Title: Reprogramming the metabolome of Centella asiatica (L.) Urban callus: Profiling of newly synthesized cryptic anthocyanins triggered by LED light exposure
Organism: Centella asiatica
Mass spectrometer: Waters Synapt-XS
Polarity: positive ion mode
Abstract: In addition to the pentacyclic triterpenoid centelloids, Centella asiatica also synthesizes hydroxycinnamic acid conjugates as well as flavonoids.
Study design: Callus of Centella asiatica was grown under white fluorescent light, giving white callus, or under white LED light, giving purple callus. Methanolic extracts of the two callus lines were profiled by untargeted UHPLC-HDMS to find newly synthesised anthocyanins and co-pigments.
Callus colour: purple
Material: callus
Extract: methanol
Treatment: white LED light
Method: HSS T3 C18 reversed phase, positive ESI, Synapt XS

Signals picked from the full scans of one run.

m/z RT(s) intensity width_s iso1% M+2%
130.097 44 2.5e2 1 - -
149.966 44 2.3e2 2 - -
156.056 44 4.9e2 2 - -
317.076 44 4.4e2 3 - -
236.927 45 6.0e2 1 - -
304.920 45 3.7e2 1 - -
337.031 45 3.0e2 1 - -
169.110 45 2.3e2 1 - -
336.873 45 4.6e2 1 - -
307.012 45 4.2e2 3 - -
185.084 45 3.9e2 3 - -
322.893 45 3.5e2 1 - -
472.860 45 3.0e2 1 - -
216.035 45 2.8e2 4 - -
375.250 45 2.8e2 3 - -
207.069 45 5.2e2 2 - -
102.063 45 3.6e2 5 - -
626.909 45 2.1e2 2 - -
390.983 45 4.7e2 2 15 -
428.866 45 3.2e2 2 - -
315.977 45 2.8e2 2 - -
494.858 45 2.5e2 2 - -
762.726 45 2.4e2 2 - -
610.940 45 2.1e2 1 - -
594.798 46 4.9e2 3 - -
428.860 46 2.3e2 3 - -
348.852 46 3.6e2 3 - -
165.092 46 2.9e2 5 - -
338.212 46 2.9e2 2 - -
225.042 46 2.6e2 3 - -
784.674 46 2.0e2 1 - -
174.901 46 4.2e2 1 - -
700.700 46 4.1e2 2 - -
632.706 46 3.9e2 3 - -
516.783 46 3.8e2 1 - -
366.821 46 3.7e2 3 - -
550.736 46 3.0e2 1 - -
534.769 46 2.9e2 1 - -
702.704 46 2.6e2 2 - -
234.010 46 2.5e2 3 - -
684.722 46 2.5e2 3 - -
618.725 46 2.4e2 3 - -
548.739 46 5.6e2 3 - -
616.728 46 4.6e2 2 - -
298.829 46 4.4e2 1 - -
450.794 46 3.1e2 2 - -
634.707 46 2.3e2 2 - -
315.982 46 2.2e2 3 - -
784.664 46 2.2e2 3 - -
275.904 46 2.0e2 3 - -
618.736 47 3.2e2 3 - -
710.723 47 2.5e2 3 - -
342.892 47 6.5e2 3 - -
626.743 47 5.0e2 3 - -
612.764 47 3.7e2 2 - -
678.774 47 3.3e2 1 - -
546.780 47 2.8e2 2 - -
716.678 47 2.4e2 3 - -
762.739 47 2.4e2 3 - -
275.898 47 2.2e2 2 - -
684.734 47 2.2e2 2 - -
596.802 47 2.2e2 3 - -
780.731 47 2.0e2 2 - -
626.752 47 5.8e2 1 - -
694.747 47 5.0e2 3 - -
612.773 47 3.6e2 3 - -
628.736 47 2.6e2 2 - -
778.720 47 2.6e2 3 - -
696.737 47 2.4e2 3 - -
778.688 47 2.3e2 1 - -
399.949 47 2.3e2 3 - -
680.761 47 2.1e2 3 - -
376.841 47 6.4e2 3 - -
194.051 47 6.1e2 5 - -
360.867 47 5.3e2 2 - -
716.691 47 2.8e2 3 - -
192.929 47 2.8e2 3 - -
696.759 47 2.1e2 1 - -
600.765 48 2.8e2 3 - -
382.806 48 5.4e2 2 - -
319.048 48 4.3e2 2 - -
403.017 48 4.2e2 2 - -
466.777 48 3.9e2 3 - -
550.746 48 3.3e2 1 - -
632.715 48 3.2e2 3 - -
502.962 48 3.0e2 1 - -
198.894 48 2.4e2 1 - -
516.789 48 2.4e2 1 - -
337.017 48 2.4e2 2 - -
420.993 48 2.3e2 2 - -
486.997 48 2.3e2 2 - -
349.043 48 3.8e2 1 - -
286.175 48 3.3e2 1 - -
208.992 49 5.8e2 1 - -
349.262 49 4.6e2 1 - -
176.910 49 4.3e2 3 - -
349.033 49 3.2e2 2 - -
287.034 49 2.4e2 1 - -
158.106 49 5.6e2 2 - -
296.948 49 3.2e2 1 - -
399.178 49 3.8e2 1 - -
279.119 49 3.1e2 4 - -
494.893 49 2.1e2 2 - -
262.162 49 2.0e2 1 - -
311.078 49 4.0e2 2 - -
358.218 49 3.6e2 1 - -
446.803 49 3.6e2 2 - -
430.827 49 2.6e2 2 - -
456.939 49 2.6e2 2 - -
440.959 49 4.3e2 1 - -
271.095 49 4.1e2 1 - -
357.992 49 3.0e2 2 - -
336.981 49 2.6e2 3 - -
305.016 50 3.7e2 2 - -
299.022 50 3.2e2 3 - -
331.130 50 2.4e2 1 - -
167.036 50 2.2e2 1 - -
322.993 50 4.0e2 2 - -
290.173 50 3.7e2 2 - -
309.086 50 6.0e2 2 - -
247.080 51 4.1e2 1 - -
261.061 52 6.4e2 2 - -
373.217 52 6.3e2 2 - -
279.074 52 5.0e2 3 - -
252.133 52 3.3e2 2 - -
309.157 52 2.1e2 3 - -
249.057 52 4.2e2 2 - -
331.180 52 4.2e2 1 - -
340.156 52 6.6e2 2 - -
432.206 52 5.1e2 2 - -
249.061 52 4.6e2 3 - -
143.094 52 3.4e2 1 - -
379.093 52 2.8e2 1 - -
414.196 52 2.1e2 3 - -
363.101 53 6.8e2 1 - -
379.103 53 3.0e2 2 - -
211.078 53 2.9e2 2 - -
464.187 53 6.2e2 1 - -
525.168 53 5.9e2 1 - -
284.107 53 5.4e2 4 - -
199.079 53 4.7e2 2 - -
423.130 53 3.8e2 2 - -
414.203 53 3.1e2 1 - -
687.247 53 2.4e2 1 - -
370.207 53 2.3e2 1 - -
284.102 53 5.2e2 3 - -
357.282 53 4.3e2 3 - -
427.132 53 4.2e2 2 - -
247.163 53 4.1e2 2 - -
439.186 53 3.6e2 2 - -
181.067 53 2.8e2 1 - -
247.077 53 2.8e2 2 - -
263.149 53 2.6e2 1 - -
235.082 53 2.5e2 1 - -
867.309 53 2.1e2 1 - -
706.257 53 2.0e2 2 - -
244.158 53 4.9e2 2 - -
213.105 53 4.5e2 1 - -
434.223 53 4.0e2 2 - -
441.144 53 2.4e2 2 - -
280.114 53 2.4e2 2 - -
1047.399 54 6.0e2 2 42 34
885.308 54 5.3e2 1 29 -
885.335 54 4.2e2 2 - -
173.108 54 4.0e2 2 - -
649.274 54 3.9e2 1 - -
345.206 54 2.2e2 2 - -
667.301 54 2.1e2 2 - -
594.279 54 4.6e2 2 - -
164.090 54 4.2e2 2 - -
144.079 54 3.5e2 2 - -
222.047 54 3.3e2 2 - -
688.192 54 3.3e2 2 - -
230.083 54 3.1e2 2 - -
670.178 54 2.8e2 2 43 -
528.199 54 4.2e2 2 - -
1047.426 54 3.6e2 2 29 -
282.110 54 3.6e2 2 - -
187.052 54 3.2e2 2 - -
688.185 54 2.8e2 2 44 -
651.303 54 2.1e2 2 - -
162.091 54 6.9e2 1 - -
608.291 54 4.7e2 1 - -
610.274 54 2.7e2 2 - -
145.122 54 2.6e2 1 - -
218.139 54 2.5e2 2 - -
594.252 54 2.1e2 2 - -
164.087 54 6.7e2 2 - -
244.151 54 3.5e2 1 - -
251.099 54 3.0e2 1 - -
189.173 54 2.4e2 2 - -
620.292 54 2.4e2 1 - -
679.136 54 2.1e2 1 - -
886.344 54 2.0e2 2 - -
268.111 55 6.1e2 2 - -
652.287 55 5.3e2 2 32 -
310.141 55 4.1e2 2 - -
638.307 55 3.3e2 2 - -
235.150 55 4.4e2 1 - -
462.227 55 5.0e2 2 26 -
255.124 55 3.0e2 2 - -
418.192 55 2.4e2 2 - -
354.136 55 2.3e2 2 - -
404.212 55 6.0e2 2 - -
472.210 55 2.7e2 1 - -
335.092 55 2.2e2 1 - -
684.309 56 4.4e2 2 - -
509.192 56 3.9e2 2 - -
649.280 56 3.8e2 2 - -
689.275 56 2.8e2 2 - -
367.140 56 2.5e2 3 - -
220.106 56 5.5e2 2 - -
707.281 56 5.1e2 2 32 -
327.143 56 2.5e2 3 - -
168.079 56 4.0e2 2 - -
487.208 56 3.6e2 2 - -
489.249 56 2.2e2 3 - -
724.274 56 2.0e2 3 - -
849.299 56 2.0e2 1 - -
526.174 56 6.2e2 2 - -
462.223 56 5.9e2 2 - -
347.127 56 5.7e2 1 - -
666.306 56 5.2e2 2 - -
684.321 56 4.7e2 2 - -
307.135 56 3.9e2 2 - -
272.164 56 3.5e2 1 - -
414.199 56 3.0e2 2 - -
477.195 57 2.7e2 1 - -
418.199 57 2.3e2 1 - -
464.201 57 2.1e2 2 - -
291.153 57 6.7e2 1 14 -
264.076 57 3.0e2 2 - -
282.086 57 2.6e2 4 - -
199.089 57 2.4e2 1 - -
345.203 57 2.1e2 2 - -
267.133 57 5.8e2 1 - -
263.041 57 5.7e2 5 - -
249.081 57 5.5e2 1 - -
330.169 57 5.5e2 1 - -
328.186 57 5.2e2 1 - -
205.136 57 4.9e2 2 - -
478.204 57 4.9e2 2 - -
258.133 57 4.9e2 3 - -
249.061 57 4.6e2 2 - -
263.111 57 4.6e2 2 - -
442.230 57 4.2e2 1 - -
266.097 57 2.9e2 1 - -
425.214 57 2.7e2 2 - -
600.321 57 2.7e2 2 - -
320.175 57 2.1e2 1 - -
318.160 57 6.3e2 1 - -
217.143 57 5.7e2 2 - -
244.152 57 4.5e2 2 - -
288.138 57 4.1e2 2 - -
192.049 57 4.0e2 2 - -
286.177 57 4.0e2 2 - -
230.135 57 3.0e2 1 - -
304.142 57 3.0e2 2 - -
286.121 57 2.9e2 2 - -
229.141 57 2.6e2 1 - -
472.245 57 2.6e2 1 - -
417.191 57 2.6e2 2 - -
260.147 57 2.4e2 2 - -
346.162 57 2.4e2 2 - -
329.187 57 2.1e2 1 - -
400.216 57 6.3e2 1 - -
546.259 57 6.3e2 2 - -
231.071 57 5.1e2 1 - -
546.249 57 4.9e2 2 - -
527.214 57 4.9e2 2 - -
216.117 57 3.9e2 2 - -
172.076 57 3.5e2 2 - -
169.051 57 3.2e2 2 - -
194.066 57 2.4e2 1 - -
188.143 57 2.2e2 3 - -
594.222 57 2.1e2 1 - -
467.123 58 5.5e2 2 - -
224.151 58 4.3e2 3 - -
664.174 58 3.8e2 2 - -
231.121 58 3.8e2 1 - -
686.306 58 2.9e2 2 - -
188.119 58 2.8e2 1 - -
307.054 58 2.6e2 4 - -
282.148 58 2.6e2 2 - -
333.160 58 2.2e2 2 - -
298.176 58 2.1e2 1 - -
802.397 58 2.0e2 1 - -
448.203 58 5.0e2 2 29 -
256.152 58 4.2e2 2 - -
204.151 58 4.1e2 2 - -
282.143 58 3.8e2 2 - -
287.160 58 2.8e2 2 - -
346.074 58 2.6e2 1 - -
213.144 58 2.4e2 2 - -
426.199 58 2.1e2 2 - -
231.164 58 2.0e2 2 - -
150.071 58 5.6e2 6 - -
227.171 58 4.2e2 2 - -
686.321 58 3.6e2 2 - -
270.179 58 3.2e2 3 - -
271.102 58 2.4e2 1 - -
492.221 58 6.3e2 4 - -
364.198 59 2.8e2 3 - -
364.185 59 2.1e2 2 - -
164.089 60 5.9e2 14 - -
189.151 60 5.3e2 11 - -
371.273 60 3.0e2 3 - -
150.053 60 2.8e2 2 - -
203.167 60 4.2e2 4 - -
271.113 60 2.4e2 2 - -
723.260 60 6.2e2 4 - -
261.063 60 4.0e2 7 - -
247.187 60 3.7e2 4 - -
176.121 61 3.8e2 3 - -
517.058 61 5.0e2 6 - -
446.228 61 4.4e2 8 22 -
260.077 61 4.3e2 9 - -
362.189 61 3.8e2 2 - -
455.051 61 2.0e2 6 - -
156.091 61 5.2e2 14 - -
249.065 61 2.2e2 3 - -
158.100 61 4.1e2 3 - -
544.193 61 2.5e2 1 - -
263.038 62 3.8e2 2 - -
284.123 62 3.8e2 8 - -
525.262 62 3.5e2 2 - -
221.046 62 3.4e2 9 - -
707.282 62 3.2e2 3 - -
351.106 62 2.4e2 2 - -
418.176 63 4.8e2 4 - -
241.176 63 4.6e2 4 - -
544.187 63 2.3e2 1 - -
238.113 63 2.0e2 2 - -
723.279 63 4.7e2 3 - -
203.168 63 4.0e2 4 - -
433.210 63 3.0e2 4 44 -
220.051 63 2.8e2 7 - -
476.217 63 2.3e2 3 - -
343.154 63 3.8e2 16 - -
354.138 63 2.6e2 3 - -
362.128 63 3.2e2 9 25 -
184.091 64 2.7e2 10 - -
281.100 64 2.4e2 3 - -
492.219 64 3.5e2 3 - -
362.197 64 3.3e2 2 - -
433.224 64 2.3e2 3 - -
491.225 64 2.0e2 5 - -
362.189 64 4.0e2 10 - -
198.115 64 3.6e2 12 - -
221.051 65 2.6e2 2 - -
545.182 65 2.1e2 4 - -
525.211 65 2.5e2 2 - -
707.280 65 2.7e2 4 42 -
289.118 65 2.7e2 5 - -
273.109 65 2.8e2 7 - -
533.201 65 2.1e2 5 - -
354.143 66 3.8e2 7 - -
277.126 66 2.1e2 8 - -
723.258 66 3.2e2 4 - -
723.269 66 2.6e2 2 - -
522.248 67 3.7e2 4 - -
261.061 67 3.4e2 11 - -
351.100 67 3.2e2 5 - -
163.074 67 2.4e2 10 - -
176.137 67 3.4e2 7 - -
522.254 67 3.2e2 6 - -
220.050 67 2.8e2 4 - -
221.045 67 2.4e2 9 - -
418.176 68 2.8e2 5 - -
273.104 68 2.5e2 8 - -
307.123 68 2.0e2 4 - -
308.115 68 2.6e2 2 - -
525.214 68 2.2e2 3 - -
385.135 68 2.0e2 2 - -
284.124 68 4.7e2 7 - -
462.237 69 2.8e2 2 - -
418.189 69 2.7e2 2 - -
158.098 69 2.4e2 3 - -
233.139 69 2.1e2 2 - -
482.071 70 2.0e2 3 - -
490.209 70 4.6e2 3 - -
259.114 70 3.5e2 2 - -
271.100 70 2.2e2 1 - -
163.076 71 2.2e2 11 - -
366.141 71 4.6e2 10 - -
163.072 71 2.3e2 3 - -
289.121 71 2.0e2 3 - -
263.042 71 2.2e2 5 - -
165.069 71 2.3e2 7 - -
146.105 71 2.9e2 6 - -
522.251 71 2.8e2 3 - -
174.103 71 2.1e2 2 - -
723.267 71 2.1e2 2 - -
351.098 72 2.6e2 5 - -
462.238 72 2.3e2 2 - -
150.054 72 2.7e2 2 - -
354.318 72 2.2e2 7 - -
203.165 72 2.3e2 4 - -
189.154 73 3.1e2 4 - -
289.114 73 2.5e2 4 - -
